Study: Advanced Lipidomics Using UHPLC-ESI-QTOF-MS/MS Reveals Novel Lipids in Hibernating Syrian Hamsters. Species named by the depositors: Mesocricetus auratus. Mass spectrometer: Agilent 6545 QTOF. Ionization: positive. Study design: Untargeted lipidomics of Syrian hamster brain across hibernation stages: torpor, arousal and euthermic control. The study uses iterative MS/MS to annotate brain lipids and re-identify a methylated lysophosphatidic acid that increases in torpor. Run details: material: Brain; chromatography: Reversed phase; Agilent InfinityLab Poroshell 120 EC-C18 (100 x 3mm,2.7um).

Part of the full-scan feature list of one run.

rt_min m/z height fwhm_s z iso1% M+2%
5.88 383.3305 3.6e2 8 - - -
5.88 1080.0595 3.4e2 6 - - -
5.88 238.0922 3.1e2 10 - - -
5.88 572.4531 3.1e2 28 - - -
5.90 638.5823 1.2e3 7 1 53 -
5.90 880.6480 1.1e3 14 1 59 -
5.92 731.5549 7.9e2 14 - - -
5.92 698.5208 6.6e2 6 - - -
5.92 140.1257 3.5e2 8 - - -
5.95 105.0286 5.7e2 195 - - -
5.95 236.1277 4.3e2 18 - - -
5.95 100.0758 3.3e2 17 - - -
5.95 214.2537 3.1e2 15 - - -
5.95 824.5764 2.5e2 6 - - -
5.97 112.0949 5.8e2 104 - - -
5.97 513.4196 4.2e2 14 - - -
5.99 213.0088 5.0e2 161 - - -
5.99 558.4232 3.0e2 17 - - -
6.02 155.1542 3.7e2 11 - - -
6.02 457.3191 2.7e2 18 - - -
6.04 599.5036 1.8e3 7 1 55 -
6.04 859.5327 8.6e2 6 - - -
6.04 742.5380 7.4e2 8 - - -
6.04 881.5133 6.4e2 6 - - -
6.04 532.4106 4.9e2 28 - - -
6.04 860.6021 3.7e2 15 - - -
6.04 254.1373 3.2e2 11 - - -
6.04 392.2877 2.9e2 12 - - -
6.04 601.4741 2.8e2 17 - - -
6.06 845.6727 7.8e2 11 - - -
6.06 805.5777 5.2e2 6 - - -
6.06 398.2329 2.7e2 7 - - -
6.09 228.1780 2.9e2 15 - - -
6.09 688.5206 2.7e2 10 - - -
6.11 798.5612 8.2e2 11 - - -
6.11 516.4252 7.8e2 28 - - -
6.11 327.2009 4.2e2 35 - - -
6.11 453.3977 4.0e2 17 - - -
6.13 557.4493 6.5e2 41 - - -
6.13 276.1443 6.4e2 226 - - -
